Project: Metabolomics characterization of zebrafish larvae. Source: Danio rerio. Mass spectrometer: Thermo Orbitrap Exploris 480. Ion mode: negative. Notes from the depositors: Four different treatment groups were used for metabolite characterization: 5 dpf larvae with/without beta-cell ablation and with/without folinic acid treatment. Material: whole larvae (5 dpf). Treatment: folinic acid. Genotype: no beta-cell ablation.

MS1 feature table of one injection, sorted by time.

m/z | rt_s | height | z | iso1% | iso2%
175.063 | 416 | 9.3e4 | - | - | -
459.246 | 416 | 6.8e4 | - | - | -
295.998 | 417 | 4.4e5 | 1 | 15 | -
429.236 | 417 | 3.9e5 | - | - | -
386.083 | 417 | 2.3e5 | - | - | -
317.073 | 417 | 1.9e5 | - | - | -
420.102 | 417 | 1.7e5 | - | - | -
496.228 | 417 | 1.2e5 | - | - | -
375.118 | 417 | 1.0e5 | - | - | -
340.095 | 417 | 9.1e4 | - | - | -
253.111 | 417 | 8.2e4 | - | - | -
358.198 | 417 | 5.7e4 | - | - | -
93.021 | 417 | 1.3e5 | - | - | -
145.051 | 417 | 1.2e5 | - | - | -
572.272 | 417 | 9.3e4 | - | - | -
112.999 | 417 | 7.3e4 | - | - | -
213.124 | 417 | 6.5e4 | - | - | -
471.136 | 417 | 6.1e4 | - | - | -
242.079 | 418 | 2.2e5 | - | - | -
201.125 | 418 | 1.8e5 | - | - | -
278.076 | 418 | 1.8e5 | - | - | -
264.060 | 418 | 1.8e5 | - | - | -
318.113 | 418 | 1.3e5 | - | - | -
166.995 | 418 | 1.3e5 | - | - | -
171.103 | 418 | 7.6e4 | - | - | -
372.214 | 418 | 5.7e4 | - | - | -
415.135 | 419 | 4.6e5 | 1 | 17 | -
110.072 | 419 | 3.6e5 | - | - | -
449.154 | 419 | 3.1e5 | 1 | 23 | -
290.020 | 419 | 9.5e4 | - | - | -
208.077 | 419 | 8.8e4 | - | - | -
151.061 | 419 | 6.8e4 | - | - | -
244.032 | 419 | 6.4e4 | - | - | -
338.085 | 419 | 6.3e4 | - | - | -
217.066 | 419 | 5.7e4 | - | - | -
236.079 | 419 | 4.9e5 | - | - | -
206.032 | 419 | 2.9e5 | - | - | -
162.042 | 419 | 2.6e5 | - | - | -
154.058 | 419 | 2.2e5 | - | - | -
208.047 | 419 | 2.0e5 | - | - | -
332.110 | 419 | 1.6e5 | - | - | -
176.058 | 419 | 1.6e5 | - | - | -
430.239 | 419 | 7.8e4 | - | - | -
195.066 | 419 | 6.2e4 | - | - | -
166.074 | 419 | 6.0e4 | - | - | -
146.035 | 419 | 6.0e4 | - | - | -
245.043 | 420 | 6.1e5 | - | - | -
119.017 | 420 | 1.4e5 | - | - | -
103.004 | 420 | 9.6e4 | - | - | -
367.106 | 420 | 7.3e4 | - | - | -
88.004 | 421 | 4.1e5 | - | - | -
265.965 | 421 | 6.8e4 | - | - | -
139.043 | 421 | 8.7e4 | - | - | -
230.047 | 421 | 5.8e4 | - | - | -
159.077 | 422 | 6.6e5 | - | - | -
120.032 | 422 | 2.3e5 | - | - | -
265.123 | 422 | 2.3e5 | - | - | -
422.118 | 422 | 1.5e5 | - | - | -
371.085 | 422 | 1.5e5 | - | - | -
285.059 | 422 | 1.3e5 | - | - | -
100.040 | 422 | 8.1e4 | - | - | -
111.020 | 422 | 7.0e4 | - | - | -
121.016 | 422 | 7.0e4 | - | - | -
102.056 | 422 | 6.9e4 | - | - | -
112.015 | 422 | 6.5e4 | - | - | -
141.017 | 423 | 3.4e5 | - | - | -
150.031 | 423 | 2.9e5 | - | - | -
327.156 | 423 | 1.3e5 | - | - | -
235.046 | 423 | 9.9e4 | - | - | -
271.043 | 423 | 7.5e4 | - | - | -
131.035 | 423 | 7.0e4 | - | - | -
201.026 | 423 | 2.8e5 | - | - | -
414.109 | 423 | 2.6e5 | - | - | -
165.040 | 423 | 2.3e5 | - | - | -
202.988 | 423 | 2.1e5 | - | - | -
339.093 | 423 | 1.7e5 | - | - | -
249.059 | 423 | 1.5e5 | - | - | -
203.033 | 423 | 1.2e5 | - | - | -
95.025 | 423 | 1.1e5 | - | - | -
347.079 | 423 | 1.1e5 | - | - | -
182.085 | 423 | 9.7e4 | - | - | -
304.034 | 423 | 9.1e4 | - | - | -
153.086 | 423 | 7.7e4 | - | - | -
448.119 | 423 | 6.6e4 | - | - | -
178.051 | 424 | 2.6e5 | - | - | -
407.119 | 424 | 2.1e5 | - | - | -
642.092 | 424 | 1.7e5 | - | - | -
248.054 | 424 | 1.5e5 | - | - | -
193.035 | 424 | 1.3e5 | - | - | -
206.064 | 424 | 1.3e5 | - | - | -
196.091 | 424 | 1.2e5 | - | - | -
123.009 | 424 | 8.0e4 | - | - | -
306.065 | 424 | 7.8e4 | - | - | -
213.071 | 424 | 6.8e4 | - | - | -
298.093 | 425 | 1.7e5 | - | - | -
203.020 | 425 | 1.5e5 | - | - | -
129.056 | 425 | 9.8e4 | - | - | -
358.114 | 425 | 9.6e4 | - | - | -
75.009 | 425 | 1.6e5 | - | - | -
391.151 | 425 | 1.2e5 | - | - | -
382.114 | 425 | 1.1e5 | - | - | -
738.367 | 425 | 1.0e5 | - | - | -
383.123 | 426 | 6.6e5 | - | - | -
185.046 | 426 | 6.6e5 | - | - | -
295.998 | 426 | 4.8e5 | - | - | -
293.114 | 426 | 4.5e5 | 1 | 19 | -
181.065 | 426 | 4.3e5 | - | - | -
403.555 | 426 | 4.2e5 | - | - | -
155.035 | 426 | 3.5e5 | - | - | -
190.094 | 426 | 3.2e5 | - | - | -
208.061 | 426 | 3.2e5 | - | - | -
275.089 | 426 | 3.0e5 | - | - | -
255.113 | 426 | 2.9e5 | - | - | -
399.129 | 426 | 2.4e5 | - | - | -
282.005 | 426 | 2.3e5 | - | - | -
449.076 | 426 | 2.0e5 | - | - | -
302.982 | 426 | 2.0e5 | - | - | -
406.111 | 426 | 1.7e5 | - | - | -
196.146 | 426 | 1.4e5 | - | - | -
196.003 | 426 | 1.3e5 | - | - | -
305.063 | 426 | 1.2e5 | - | - | -
388.100 | 426 | 1.1e5 | - | - | -
140.012 | 426 | 9.8e4 | - | - | -
109.030 | 426 | 9.4e4 | - | - | -
208.077 | 426 | 9.1e4 | - | - | -
276.055 | 427 | 6.6e5 | - | - | -
201.040 | 427 | 4.4e5 | - | - | -
178.067 | 427 | 3.8e5 | - | - | -
188.033 | 427 | 3.2e5 | - | - | -
153.019 | 427 | 2.4e5 | - | - | -
262.070 | 427 | 2.3e5 | - | - | -
332.125 | 427 | 2.1e5 | - | - | -
245.078 | 427 | 2.0e5 | - | - | -
127.040 | 427 | 2.0e5 | - | - | -
110.985 | 427 | 2.0e5 | - | - | -
318.102 | 427 | 1.9e5 | - | - | -
417.079 | 427 | 1.8e5 | - | - | -
209.030 | 427 | 1.5e5 | - | - | -
229.052 | 427 | 1.4e5 | - | - | -
217.035 | 427 | 1.3e5 | - | - | -
258.146 | 427 | 1.2e5 | - | - | -
179.062 | 427 | 1.2e5 | - | - | -
233.030 | 427 | 1.1e5 | - | - | -
125.024 | 427 | 1.0e5 | - | - | -
90.019 | 427 | 7.7e4 | - | - | -
358.199 | 427 | 7.3e4 | - | - | -
173.046 | 427 | 7.2e4 | - | - | -
417.581 | 428 | 4.7e5 | - | - | -
87.009 | 428 | 2.8e5 | - | - | -
115.040 | 428 | 1.9e5 | - | - | -
195.074 | 428 | 1.7e5 | - | - | -
117.019 | 428 | 1.1e5 | - | - | -
226.177 | 428 | 8.8e4 | - | - | -
327.063 | 428 | 2.3e5 | - | - | -
187.025 | 428 | 1.9e5 | - | - | -
147.959 | 428 | 1.5e5 | - | - | -
330.167 | 428 | 1.3e5 | - | - | -
838.174 | 428 | 1.3e5 | - | - | -
157.087 | 428 | 1.1e5 | - | - | -
105.019 | 428 | 9.4e4 | - | - | -
279.099 | 429 | 3.5e5 | - | - | -
125.006 | 429 | 1.3e5 | - | - | -
83.025 | 429 | 1.1e5 | - | - | -
643.089 | 429 | 1.0e5 | - | - | -
111.020 | 429 | 6.3e4 | - | - | -
328.071 | 430 | 5.5e5 | - | - | -
271.004 | 430 | 5.3e5 | - | - | -
217.003 | 430 | 4.0e5 | - | - | -
395.071 | 430 | 2.0e5 | - | - | -
251.018 | 430 | 1.8e5 | - | - | -
360.130 | 430 | 1.5e5 | - | - | -
79.957 | 430 | 1.3e5 | - | - | -
147.019 | 430 | 1.2e5 | - | - | -
206.011 | 430 | 1.1e5 | - | - | -
156.030 | 430 | 6.7e5 | - | - | -
134.036 | 430 | 6.2e5 | - | - | -
794.157 | 430 | 5.3e5 | - | - | -
88.040 | 430 | 5.0e5 | - | - | -
231.062 | 430 | 4.6e5 | - | - | -
333.077 | 430 | 4.4e5 | - | - | -
184.010 | 430 | 4.0e5 | - | - | -
175.038 | 430 | 3.4e5 | - | - | -
115.004 | 430 | 3.2e5 | - | - | -
257.078 | 430 | 2.9e5 | - | - | -
499.051 | 430 | 2.4e5 | - | - | -
237.091 | 430 | 2.2e5 | - | - | -
112.040 | 430 | 1.9e5 | - | - | -
793.154 | 430 | 1.6e5 | - | - | -
382.550 | 430 | 1.5e5 | - | - | -
321.037 | 430 | 1.5e5 | - | - | -
286.060 | 430 | 1.2e5 | - | - | -
565.121 | 430 | 8.7e4 | - | - | -
332.074 | 430 | 7.7e4 | - | - | -
485.068 | 430 | 7.3e4 | - | - | -
261.073 | 431 | 5.8e5 | - | - | -
181.058 | 431 | 3.4e5 | - | - | -
349.089 | 431 | 2.4e5 | - | - | -
273.966 | 431 | 1.6e5 | - | - | -
376.119 | 431 | 1.2e5 | - | - | -
205.035 | 431 | 1.0e5 | - | - | -
